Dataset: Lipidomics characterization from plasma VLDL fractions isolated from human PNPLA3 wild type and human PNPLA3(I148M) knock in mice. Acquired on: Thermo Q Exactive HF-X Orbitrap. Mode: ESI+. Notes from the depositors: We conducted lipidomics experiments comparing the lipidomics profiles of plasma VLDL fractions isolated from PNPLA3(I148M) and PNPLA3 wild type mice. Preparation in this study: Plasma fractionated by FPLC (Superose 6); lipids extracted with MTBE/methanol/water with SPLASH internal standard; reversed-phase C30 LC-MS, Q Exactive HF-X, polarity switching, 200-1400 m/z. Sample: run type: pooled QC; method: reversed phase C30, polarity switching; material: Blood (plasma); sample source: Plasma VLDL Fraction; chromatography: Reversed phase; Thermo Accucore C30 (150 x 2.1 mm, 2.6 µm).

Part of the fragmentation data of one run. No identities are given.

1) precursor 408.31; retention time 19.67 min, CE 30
57.18 26
58.67 25
65.37 23
68.07 30
68.07 31
68.21 30
70.93 30
77.30 25
84.41 26
85.36 23
94.96 25
97.22 35
100.33 29
111.64 28
115.38 28
121.67 26
131.10 27
174.29 27
174.59 28
223.27 100
240.10 30
246.20 27
267.94 25
276.65 26
301.49 37
380.35 24

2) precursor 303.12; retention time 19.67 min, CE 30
62.81 56
62.85 41
62.87 47
65.28 51
74.24 50
101.39 41
102.35 48
103.92 44
114.38 48
125.59 42
132.97 45
134.44 42
174.30 45
181.48 49
181.56 43
190.34 53
225.25 100

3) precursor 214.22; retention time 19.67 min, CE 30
62.01 69
66.02 100
69.95 82
74.47 81
102.09 84
112.61 83
114.37 87
122.63 74
183.41 81

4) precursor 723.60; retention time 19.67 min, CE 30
62.77 22
65.20 24
65.24 19
65.49 18
67.12 19
73.79 22
76.99 26
77.04 23
90.33 20
222.40 100
238.67 25
301.48 27
457.87 25
525.95 25
699.17 25

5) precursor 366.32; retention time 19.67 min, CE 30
57.84 62
60.94 75
63.12 60
83.88 65
87.56 68
115.17 75
175.89 71
210.91 64
225.15 100
225.16 99
263.95 71
274.42 71
307.65 61

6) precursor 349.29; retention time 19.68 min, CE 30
52.09 19
53.94 19
58.11 18
64.04 19
64.92 18
65.86 19
66.82 18
77.03 20
81.18 20
84.43 19
109.24 21
117.11 20
153.48 23
162.30 21
181.74 21
192.74 29
220.71 100
220.73 72
301.48 56
330.25 20

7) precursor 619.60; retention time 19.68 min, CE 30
50.43 16
63.31 16
63.45 16
71.53 20
71.59 16
78.00 15
81.51 18
85.18 16
105.01 16
142.41 16
144.58 15
155.26 16
196.96 15
220.69 17
220.70 43
220.72 100
233.00 17
258.21 16
284.49 16
301.49 30
426.63 15
445.74 17

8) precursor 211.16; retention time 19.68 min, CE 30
52.13 51
55.04 52
55.91 60
56.05 54
56.66 53
60.60 55
62.85 69
62.92 65
62.94 61
62.95 55
65.48 52
65.97 49
68.16 75
68.18 63
77.20 69
84.61 80
102.10 100
125.25 64
125.42 67
178.20 59

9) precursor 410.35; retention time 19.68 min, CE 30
60.36 30
62.70 33
62.73 37
64.59 32
68.12 33
73.94 36
77.04 37
77.32 37
80.13 33
80.62 33
107.73 37
114.21 31
150.12 41
165.63 38
170.94 36
207.12 38
224.27 58
224.29 100
225.65 34
235.65 40
237.61 38
248.73 36
316.69 47

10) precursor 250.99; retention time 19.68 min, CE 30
53.38 12
55.38 12
58.86 12
68.11 14
68.19 15
100.03 13
101.13 13
112.79 15
126.02 12
141.83 14
153.09 12
179.59 13
221.10 100

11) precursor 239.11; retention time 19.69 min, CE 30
51.16 23
58.33 23
62.92 30
65.51 22
68.23 24
71.01 30
75.65 21
77.35 21
81.08 23
81.74 32
88.90 23
102.10 26
135.12 22
144.89 24
149.10 28
150.93 25
223.24 100

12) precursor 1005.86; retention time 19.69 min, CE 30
77.70 36
78.01 31
87.60 33
96.30 35
111.25 34
129.56 34
155.40 35
157.35 31
214.26 34
224.55 39
224.57 100
267.85 35
403.91 39
520.69 45

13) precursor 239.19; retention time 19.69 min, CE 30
50.88 19
53.59 20
60.60 20
63.00 26
63.12 18
65.51 20
65.54 21
65.55 21
68.23 25
68.25 29
68.28 19
70.14 19
71.12 21
109.86 22
146.34 19
150.53 20
167.51 19
177.16 19
208.11 22
216.93 20
220.81 100
220.82 50
224.89 20

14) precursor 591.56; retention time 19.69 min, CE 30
60.77 14
62.16 11
63.58 14
66.12 13
66.14 13
68.03 11
71.02 13
71.77 16
74.84 12
76.41 11
78.11 14
85.39 12
101.38 13
157.53 13
183.28 12
197.14 12
220.79 22
220.80 100
220.82 19
263.65 13
267.64 13
301.49 26
335.21 13
369.49 14
386.93 13
438.28 16
487.34 13

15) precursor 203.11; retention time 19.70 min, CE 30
55.18 82
58.07 84
58.47 73
61.49 83
65.43 85
66.62 75
68.11 90
68.11 100
68.13 92
75.86 92
78.42 80
119.23 75
119.80 90
122.50 98
128.43 86

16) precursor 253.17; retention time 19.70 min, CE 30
60.47 43
62.89 49
62.93 41
65.55 40
66.68 46
66.73 41
70.11 48
70.53 44
70.93 49
71.04 51
87.41 41
88.59 52
94.82 40
103.81 47
104.17 44
107.48 42
124.08 46
129.94 47
152.40 48
163.31 44
180.29 43
224.05 92
224.06 100
233.60 47

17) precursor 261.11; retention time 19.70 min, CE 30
50.29 32
52.78 31
53.23 30
55.56 36
62.81 36
62.84 44
65.37 36
65.40 29
68.04 44
70.99 54
74.03 36
77.29 43
77.97 31
121.06 32
136.04 37
154.94 31
188.78 35
221.88 39
223.15 100
243.08 34

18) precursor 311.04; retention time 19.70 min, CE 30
57.44 31
65.27 39
65.35 28
67.66 30
67.97 36
70.85 35
77.28 35
99.93 32
102.00 36
104.54 29
113.51 32
117.89 32
126.13 31
154.62 31
177.42 34
266.38 32
301.49 100

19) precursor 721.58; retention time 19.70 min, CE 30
55.28 33
61.93 36
63.27 38
65.93 35
69.64 35
85.10 32
103.35 35
122.95 36
133.33 40
164.50 34
213.59 33
301.47 53
301.49 100
303.83 41
518.80 37
642.98 39

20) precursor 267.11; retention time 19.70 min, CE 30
50.18 74
51.02 72
51.08 83
51.76 71
53.07 74
60.56 80
62.95 91
65.38 85
70.92 79
112.56 96
124.70 100
128.14 91
140.59 86
154.98 80
182.73 84
183.67 92

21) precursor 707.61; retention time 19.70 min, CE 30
59.12 59
62.99 59
65.43 63
65.46 68
65.49 54
65.51 67
65.74 65
66.79 59
80.75 64
81.46 66
154.44 66
157.87 68
184.41 57
224.92 100
224.93 86
310.56 63
325.38 65
338.30 69
429.54 63
446.71 65
521.53 60
687.60 61

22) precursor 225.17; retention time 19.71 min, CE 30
65.41 29
65.46 29
68.07 39
68.15 41
71.12 44
77.34 39
80.82 39
83.76 31
92.39 38
97.63 36
107.71 38
119.56 34
120.74 35
134.54 37
194.24 31
196.05 33
221.68 100
221.69 87

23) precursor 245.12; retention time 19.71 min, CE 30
62.93 20
62.94 23
62.95 24
62.95 29
62.98 20
63.93 19
64.28 22
65.53 20
68.18 25
68.20 22
68.33 21
71.01 22
72.41 24
74.11 22
77.19 24
80.86 28
81.74 21
83.54 25
86.17 23
102.10 24
205.71 25
208.70 22
222.97 100
240.16 22

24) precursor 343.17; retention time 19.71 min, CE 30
56.07 49
56.73 44
62.85 49
65.33 44
65.39 44
65.39 44
68.08 56
68.10 57
68.10 51
71.80 49
73.77 54
77.23 46
89.77 51
102.19 47
106.29 46
115.16 50
115.51 45
134.87 46
140.92 44
183.28 52
189.48 49
207.00 50
222.64 44
224.84 100
224.85 80

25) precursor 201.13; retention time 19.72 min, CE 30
51.38 80
54.30 89
58.40 83
58.73 81
59.38 84
60.64 83
63.39 82
68.59 90
68.68 91
78.40 100
100.26 88
111.67 97
118.70 82
120.48 78
123.72 88
159.93 94
176.14 89

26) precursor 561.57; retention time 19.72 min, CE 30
61.19 37
62.89 36
63.72 38
64.90 33
65.35 31
65.46 35
73.98 38
95.40 33
101.31 34
102.20 34
108.56 32
118.28 42
121.61 38
128.81 41
154.53 34
189.30 34
224.30 100
436.12 36
511.69 38
547.00 35

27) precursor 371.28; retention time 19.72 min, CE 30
58.82 24
68.77 36
70.86 24
74.71 20
77.89 24
86.18 23
97.52 26
142.72 25
173.39 27
217.11 27
222.32 46
222.34 100
237.86 25

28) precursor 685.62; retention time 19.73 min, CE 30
57.86 40
58.71 45
65.50 45
68.13 47
68.14 57
68.18 47
68.18 45
71.07 48
74.10 47
77.09 50
77.36 44
83.52 53
88.53 43
92.61 53
102.10 49
107.51 45
112.21 50
133.63 41
159.88 41
225.39 62
225.41 100
261.22 42
340.20 43
412.10 46
543.26 41
584.31 44
591.22 46
647.40 45

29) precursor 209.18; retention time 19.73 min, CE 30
52.97 86
54.65 73
58.29 76
62.93 92
65.67 71
67.20 67
68.17 81
76.92 97
80.66 65
88.49 77
88.60 72
92.80 81
98.72 86
101.76 84
102.10 100
107.43 76
120.22 73
125.43 73
145.22 84
150.10 79
170.66 80
198.17 84

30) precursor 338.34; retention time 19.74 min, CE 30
51.22 17
51.38 17
52.33 20
62.91 19
62.92 19
62.98 19
65.39 20
69.88 17
71.03 22
77.40 17
81.73 19
86.80 19
88.52 19
92.71 18
97.48 19
104.77 20
134.78 20
151.05 22
221.55 100
247.18 23
301.48 41
301.50 19

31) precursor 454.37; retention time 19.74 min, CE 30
50.42 16
50.85 15
60.04 15
63.05 18
63.94 15
64.42 15
65.47 15
74.15 16
81.01 17
141.63 18
146.21 19
148.27 16
197.87 16
221.58 100
301.48 31
384.64 17

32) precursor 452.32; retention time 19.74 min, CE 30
55.10 42
62.80 68
62.84 43
65.38 46
65.38 56
65.40 42
65.49 49
68.10 61
70.96 45
77.38 45
80.90 45
92.49 48
93.54 47
94.46 44
113.55 44
124.09 48
129.05 63
131.18 52
208.27 51
224.70 100
228.43 48
351.25 47
369.18 48

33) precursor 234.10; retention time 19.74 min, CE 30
53.02 55
53.65 48
57.01 45
60.60 48
63.41 50
65.75 54
65.90 55
67.25 54
68.65 52
74.76 55
85.21 54
120.50 59
124.36 63
192.34 57
213.30 57
216.91 53
224.68 100

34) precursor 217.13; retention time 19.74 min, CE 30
52.88 70
59.60 67
62.79 66
62.91 66
62.97 100
65.35 68
65.47 75
65.50 71
66.90 62
75.91 67
86.53 68
88.47 66
88.49 74
90.58 74
91.07 65
95.73 73
109.38 71
117.82 68
126.74 70
138.18 64
139.88 83
162.08 66
196.65 75
205.47 65

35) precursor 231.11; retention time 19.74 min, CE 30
50.62 38
60.49 32
61.54 33
62.98 34
65.62 32
65.62 34
65.83 33
67.53 41
68.01 39
70.93 38
73.77 39
80.37 36
80.58 38
80.65 36
83.26 35
86.32 40
102.10 30
107.46 35
119.86 34
138.30 39
157.32 33
169.07 38
202.08 35
224.93 100

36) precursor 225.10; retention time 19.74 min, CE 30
58.23 81
62.72 90
62.85 72
65.26 93
77.19 100
97.18 90
99.93 99
156.73 76

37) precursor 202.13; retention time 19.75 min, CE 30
51.68 71
56.01 73
60.02 77
62.81 83
62.87 76
62.90 68
65.28 85
65.41 100
65.44 80
65.44 93
67.42 77
68.05 79
84.47 87
88.28 75
92.76 81
102.82 94
126.00 76
130.76 76
138.56 83
144.83 76
160.37 88
190.68 79

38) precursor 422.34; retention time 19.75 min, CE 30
58.66 22
58.79 18
59.31 23
60.98 22
63.32 19
65.87 18
67.68 19
68.68 21
76.84 21
103.96 20
156.32 21
161.21 24
174.59 22
221.81 100
295.85 21
301.49 34
346.34 22
367.75 22

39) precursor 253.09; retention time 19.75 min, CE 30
56.21 50
58.50 47
65.15 42
65.83 49
67.14 51
68.21 50
78.16 45
84.32 54
90.21 49
97.98 47
115.13 53
120.57 46
135.51 51
172.38 47
199.85 50
201.61 56
223.85 100
250.44 53
253.48 49

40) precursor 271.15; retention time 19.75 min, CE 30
54.43 31
58.55 31
62.92 39
65.49 29
66.57 32
77.21 41
91.17 36
97.30 35
102.42 31
102.53 32
158.17 40
162.06 34
176.07 33
208.48 36
216.89 39
222.89 74
222.91 100
253.42 36

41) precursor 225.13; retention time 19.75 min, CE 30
52.45 37
56.58 36
61.04 41
63.37 51
65.95 37
66.01 44
68.66 46
68.67 41
68.71 42
69.57 46
71.57 42
71.59 44
75.09 41
79.81 38
104.55 41
108.41 37
110.93 48
118.41 38
154.72 48
161.42 46
224.92 100
224.93 57
225.45 42

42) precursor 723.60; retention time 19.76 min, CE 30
57.75 22
62.51 23
65.08 24
66.91 25
77.37 30
84.09 21
92.07 28
98.47 25
108.66 29
140.61 29
142.42 24
149.21 22
149.92 26
173.55 27
255.26 27
301.49 100
448.11 26
448.19 26
516.67 29

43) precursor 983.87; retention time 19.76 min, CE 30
73.71 24
87.97 27
159.07 31
191.86 25
221.11 25
243.31 25
301.49 100
319.93 24
436.38 27
468.07 26
491.01 28
500.18 27
676.33 30
710.73 27
731.46 34
773.11 27

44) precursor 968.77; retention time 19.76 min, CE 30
67.77 19
73.51 19
83.94 19
86.11 17
129.38 17
156.57 18
169.39 19
221.95 100
301.48 22
668.55 20

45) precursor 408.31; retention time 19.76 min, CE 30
60.14 24
61.72 23
62.46 31
64.96 27
65.06 30
76.85 31
80.88 25
106.28 26
114.93 23
125.56 25
136.94 22
140.81 24
158.33 25
186.45 30
216.28 28
223.27 100
301.49 29
376.89 30

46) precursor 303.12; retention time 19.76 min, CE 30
51.29 36
55.13 43
58.59 35
59.14 35
60.78 35
60.80 36
63.12 38
63.21 38
65.69 36
65.80 39
75.19 46
96.10 37
125.45 41
177.86 39
209.34 43
214.74 37
223.26 85
223.27 100
225.09 46
243.12 39
252.22 38

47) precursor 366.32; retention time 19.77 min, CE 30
54.19 35
54.43 35
66.39 39
74.01 40
74.05 38
107.47 42
115.69 35
119.64 35
124.44 38
149.52 39
164.61 40
193.01 40
199.18 41
200.17 44
200.91 48
225.34 100

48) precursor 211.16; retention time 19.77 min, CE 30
50.01 69
50.38 67
55.97 59
56.11 67
61.53 63
65.31 66
65.37 63
68.00 92
68.06 100
68.11 71
68.18 69
70.88 73
73.94 69
86.62 71
89.43 65
91.56 66
91.71 71
123.43 73
126.63 75
127.80 65
140.38 68
198.91 73
202.58 66

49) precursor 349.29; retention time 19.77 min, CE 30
54.53 12
65.47 13
65.56 11
68.13 13
69.06 10
71.12 12
72.22 12
74.05 11
74.19 11
80.80 11
87.70 11
94.54 12
105.20 11
113.91 11
115.53 11
130.04 12
150.55 12
154.78 13
176.89 11
201.96 11
220.72 100
301.48 23

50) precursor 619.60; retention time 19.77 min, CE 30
50.90 16
54.12 16
56.09 17
65.17 15
66.07 17
68.80 21
70.44 15
71.69 17
83.43 16
85.33 18
89.37 20
89.48 16
113.28 18
133.12 16
174.82 17
179.42 17
202.00 15
220.68 18
220.70 33
220.72 100
242.26 15
301.49 46
312.38 17
348.85 20
373.73 18
397.31 16
418.30 21
464.09 17

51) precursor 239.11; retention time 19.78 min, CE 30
51.36 27
52.87 25
63.83 27
65.51 28
65.61 31
68.25 25
68.27 29
68.31 25
83.56 25
86.71 25
104.11 24
104.94 23
118.43 30
118.81 23
121.84 22
128.74 23
137.80 26
137.82 25
152.13 26
207.72 26
222.08 100
222.10 35
234.14 26
235.57 25
